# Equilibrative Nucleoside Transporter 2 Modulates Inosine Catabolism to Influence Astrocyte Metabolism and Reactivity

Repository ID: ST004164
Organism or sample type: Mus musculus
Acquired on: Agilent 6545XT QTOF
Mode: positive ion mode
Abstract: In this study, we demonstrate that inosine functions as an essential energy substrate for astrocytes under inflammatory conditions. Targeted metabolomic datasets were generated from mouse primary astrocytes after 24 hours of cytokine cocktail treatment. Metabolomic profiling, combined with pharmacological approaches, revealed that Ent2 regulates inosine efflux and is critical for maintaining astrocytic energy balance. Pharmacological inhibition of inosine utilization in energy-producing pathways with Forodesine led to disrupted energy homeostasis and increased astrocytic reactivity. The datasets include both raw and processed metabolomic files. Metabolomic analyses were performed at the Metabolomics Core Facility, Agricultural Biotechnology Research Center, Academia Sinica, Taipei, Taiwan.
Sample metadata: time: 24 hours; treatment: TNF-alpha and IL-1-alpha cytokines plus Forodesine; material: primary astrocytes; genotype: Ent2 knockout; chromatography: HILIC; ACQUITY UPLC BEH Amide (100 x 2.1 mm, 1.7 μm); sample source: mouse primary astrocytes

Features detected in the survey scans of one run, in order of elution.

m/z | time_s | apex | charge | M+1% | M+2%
103.955 | 350 | 4.0e2 | - | - | -
115.076 | 351 | 3.8e2 | - | - | -
139.051 | 351 | 3.6e2 | - | - | -
726.151 | 352 | 5.0e2 | - | - | -
139.076 | 352 | 2.9e2 | - | - | -
743.085 | 352 | 6.9e2 | 3 | 150 | -
111.080 | 352 | 5.6e2 | - | - | -
691.067 | 352 | 4.9e2 | - | - | -
337.142 | 353 | 3.7e2 | - | - | -
1052.949 | 353 | 4.8e2 | - | - | -
127.075 | 353 | 4.4e2 | - | - | -
1014.995 | 354 | 1.2e3 | - | - | -
1036.974 | 354 | 6.4e2 | - | - | -
82.998 | 354 | 5.4e2 | - | - | -
154.086 | 354 | 3.6e2 | - | - | -
408.178 | 354 | 3.0e2 | - | - | -
567.938 | 355 | 1.3e3 | - | - | -
182.082 | 355 | 7.7e2 | - | - | -
530.984 | 355 | 7.3e2 | - | - | -
546.959 | 355 | 5.5e2 | - | - | -
551.964 | 355 | 7.6e2 | - | - | -
109.051 | 355 | 4.6e2 | - | - | -
712.189 | 356 | 5.9e2 | - | - | -
112.051 | 356 | 4.1e2 | - | - | -
132.076 | 356 | 4.0e2 | - | - | -
583.913 | 356 | 5.8e2 | - | - | -
322.077 | 356 | 5.7e2 | - | - | -
111.044 | 356 | 3.8e2 | - | - | -
427.377 | 356 | 3.3e2 | - | - | -
360.032 | 357 | 1.3e3 | - | - | -
344.058 | 357 | 1.1e3 | - | - | -
85.065 | 357 | 3.1e2 | - | - | -
130.050 | 358 | 4.2e2 | - | - | -
137.097 | 358 | 3.7e2 | - | - | -
425.362 | 358 | 3.6e2 | - | - | -
195.138 | 358 | 3.4e2 | - | - | -
605.894 | 358 | 2.9e2 | - | - | -
139.095 | 358 | 2.5e2 | - | - | -
121.064 | 358 | 2.9e2 | - | - | -
124.086 | 360 | 3.1e2 | - | - | -
437.098 | 360 | 2.9e2 | - | - | -
121.040 | 360 | 2.8e2 | - | - | -
429.239 | 361 | 2.9e2 | - | - | -
131.100 | 362 | 4.6e2 | - | - | -
114.103 | 362 | 7.1e2 | - | - | -
103.086 | 362 | 4.5e2 | - | - | -
437.302 | 362 | 3.3e2 | - | - | -
481.986 | 363 | 5.0e2 | - | - | -
444.031 | 363 | 1.4e3 | - | - | -
152.057 | 363 | 7.3e2 | - | - | -
466.012 | 363 | 6.7e2 | - | - | -
200.095 | 363 | 4.5e2 | - | - | -
223.977 | 364 | 8.1e2 | - | - | -
438.116 | 364 | 7.4e2 | - | - | -
112.088 | 364 | 6.3e2 | - | - | -
119.087 | 364 | 3.0e2 | - | - | -
110.071 | 364 | 8.9e2 | - | - | -
98.060 | 364 | 5.5e2 | - | - | -
133.098 | 364 | 5.3e2 | - | - | -
131.129 | 364 | 4.6e2 | - | - | -
71.049 | 364 | 3.1e2 | - | - | -
117.074 | 365 | 6.3e2 | - | - | -
115.087 | 365 | 4.6e2 | - | - | -
112.112 | 366 | 1.5e3 | - | - | -
115.123 | 366 | 1.4e3 | - | - | -
196.877 | 366 | 5.8e2 | - | - | -
198.197 | 366 | 4.0e2 | - | - | -
107.086 | 366 | 3.7e2 | - | - | -
123.116 | 366 | 3.0e2 | - | - | -
261.174 | 366 | 4.5e2 | - | - | -
144.927 | 366 | 4.1e2 | - | - | -
111.080 | 366 | 4.1e2 | - | - | -
463.317 | 366 | 3.6e2 | - | - | -
212.851 | 366 | 3.6e2 | - | - | -
263.134 | 366 | 3.5e2 | - | - | -
55.054 | 366 | 3.5e2 | - | - | -
143.154 | 366 | 3.1e2 | - | - | -
127.098 | 366 | 2.8e2 | - | - | -
160.901 | 367 | 6.3e2 | - | - | -
251.982 | 367 | 3.4e2 | - | - | -
180.904 | 367 | 4.9e2 | - | - | -
124.076 | 368 | 4.6e2 | - | - | -
111.044 | 368 | 3.6e2 | - | - | -
165.054 | 368 | 3.4e2 | - | - | -
247.094 | 368 | 3.0e2 | - | - | -
544.912 | 369 | 1.3e3 | - | - | -
128.070 | 369 | 5.2e2 | - | - | -
582.867 | 369 | 4.8e2 | - | - | -
97.028 | 369 | 4.6e2 | - | - | -
286.086 | 369 | 4.5e2 | - | - | -
528.938 | 369 | 8.2e2 | - | - | -
502.001 | 369 | 5.8e2 | - | - | -
109.064 | 369 | 5.8e2 | - | - | -
560.886 | 369 | 5.4e2 | - | - | -
566.893 | 369 | 5.0e2 | - | - | -
125.095 | 369 | 3.6e2 | - | - | -
427.377 | 369 | 3.6e2 | - | - | -
85.065 | 370 | 4.4e2 | - | - | -
437.097 | 370 | 2.9e2 | - | - | -
111.080 | 370 | 6.8e2 | - | - | -
139.075 | 370 | 4.1e2 | - | - | -
183.102 | 370 | 3.0e2 | - | - | -
258.110 | 371 | 1.3e3 | - | - | -
556.137 | 371 | 1.1e3 | - | - | -
115.076 | 371 | 4.9e2 | - | - | -
337.141 | 371 | 4.1e2 | - | - | -
114.066 | 371 | 3.9e2 | - | - | -
434.214 | 371 | 3.8e2 | - | - | -
191.140 | 372 | 3.9e2 | - | - | -
186.078 | 372 | 3.4e2 | - | - | -
744.080 | 372 | 9.8e2 | - | - | -
307.082 | 372 | 7.9e2 | - | - | -
810.135 | 372 | 5.2e2 | - | - | -
935.970 | 372 | 3.8e2 | 2 | 93 | -
84.045 | 373 | 1.2e3 | - | - | -
669.077 | 373 | 4.5e2 | - | - | -
308.090 | 373 | 3.6e2 | - | - | -
206.055 | 373 | 3.5e2 | - | - | -
154.086 | 373 | 3.4e2 | - | - | -
657.120 | 374 | 8.9e2 | - | - | -
169.086 | 374 | 5.3e2 | - | - | -
689.068 | 374 | 3.9e2 | - | - | -
446.133 | 374 | 3.8e2 | - | - | -
408.178 | 374 | 3.0e2 | - | - | -
673.095 | 374 | 1.0e3 | - | - | -
130.050 | 374 | 8.6e2 | - | - | -
484.115 | 374 | 7.7e2 | - | - | -
79.054 | 374 | 4.6e2 | - | - | -
123.117 | 374 | 3.8e2 | - | - | -
101.060 | 375 | 4.9e2 | - | - | -
143.154 | 375 | 3.6e2 | - | - | -
711.050 | 375 | 3.5e2 | - | - | -
307.584 | 375 | 2.9e2 | - | - | -
198.197 | 375 | 6.5e2 | - | - | -
359.124 | 375 | 4.2e2 | - | - | -
180.998 | 375 | 3.8e2 | - | - | -
375.098 | 376 | 7.6e2 | - | - | -
96.081 | 376 | 7.1e2 | - | - | -
109.064 | 376 | 5.4e2 | - | - | -
153.138 | 376 | 4.7e2 | - | - | -
695.077 | 376 | 4.0e2 | - | - | -
205.035 | 376 | 3.7e2 | - | - | -
110.096 | 376 | 8.5e2 | - | - | -
105.954 | 376 | 4.9e2 | - | - | -
124.086 | 376 | 3.7e2 | - | - | -
90.935 | 377 | 5.5e2 | - | - | -
281.048 | 377 | 2.7e2 | - | - | -
157.169 | 377 | 2.7e2 | - | - | -
98.060 | 377 | 2.6e2 | - | - | -
103.955 | 378 | 1.3e3 | - | - | -
165.054 | 378 | 3.4e2 | - | - | -
203.223 | 378 | 3.3e2 | - | - | -
137.097 | 379 | 4.3e2 | - | - | -
152.070 | 379 | 4.6e2 | - | - | -
142.142 | 379 | 3.3e2 | - | - | -
98.976 | 380 | 5.4e2 | - | - | -
637.645 | 380 | 4.4e2 | - | - | -
505.972 | 380 | 1.0e3 | - | - | -
521.946 | 380 | 6.7e2 | - | - | -
543.928 | 380 | 5.3e2 | - | - | -
121.064 | 380 | 4.3e2 | - | - | -
527.953 | 380 | 4.1e2 | - | - | -
629.243 | 381 | 5.0e2 | - | - | -
429.240 | 381 | 4.0e2 | - | - | -
250.987 | 381 | 3.1e2 | - | - | -
251.982 | 382 | 3.5e2 | - | - | -
95.024 | 383 | 6.2e2 | - | - | -
99.044 | 383 | 4.6e2 | - | - | -
85.065 | 383 | 3.8e2 | - | - | -
413.213 | 383 | 8.1e2 | - | - | -
180.904 | 383 | 5.1e2 | - | - | -
129.102 | 383 | 4.2e2 | - | - | -
99.099 | 383 | 3.9e2 | - | - | -
147.113 | 384 | 1.3e3 | - | - | -
156.148 | 384 | 2.8e2 | - | - | -
112.076 | 384 | 4.8e2 | - | - | -
320.218 | 384 | 4.7e2 | - | - | -
73.085 | 384 | 4.7e2 | - | - | -
196.877 | 384 | 4.3e2 | - | - | -
123.117 | 384 | 2.7e2 | - | - | -
203.223 | 385 | 5.5e2 | - | - | -
143.154 | 385 | 3.3e2 | - | - | -
164.929 | 385 | 3.2e2 | - | - | -
113.060 | 385 | 4.5e2 | - | - | -
183.149 | 385 | 4.3e2 | - | - | -
123.055 | 385 | 3.8e2 | - | - | -
137.097 | 385 | 3.7e2 | - | - | -
124.077 | 386 | 3.8e2 | - | - | -
188.117 | 386 | 3.3e2 | - | - | -
144.139 | 386 | 4.1e2 | - | - | -
246.155 | 387 | 1.4e3 | - | - | -
138.066 | 387 | 5.8e2 | - | - | -
139.075 | 387 | 3.9e2 | - | - | -
359.124 | 387 | 2.9e2 | - | - | -
561.952 | 388 | 8.2e2 | - | - | -
108.080 | 388 | 2.8e2 | - | - | -
121.040 | 388 | 2.2e2 | - | - | -
583.933 | 388 | 5.7e2 | - | - | -
567.959 | 388 | 4.1e2 | - | - | -
185.077 | 388 | 3.2e2 | - | - | -
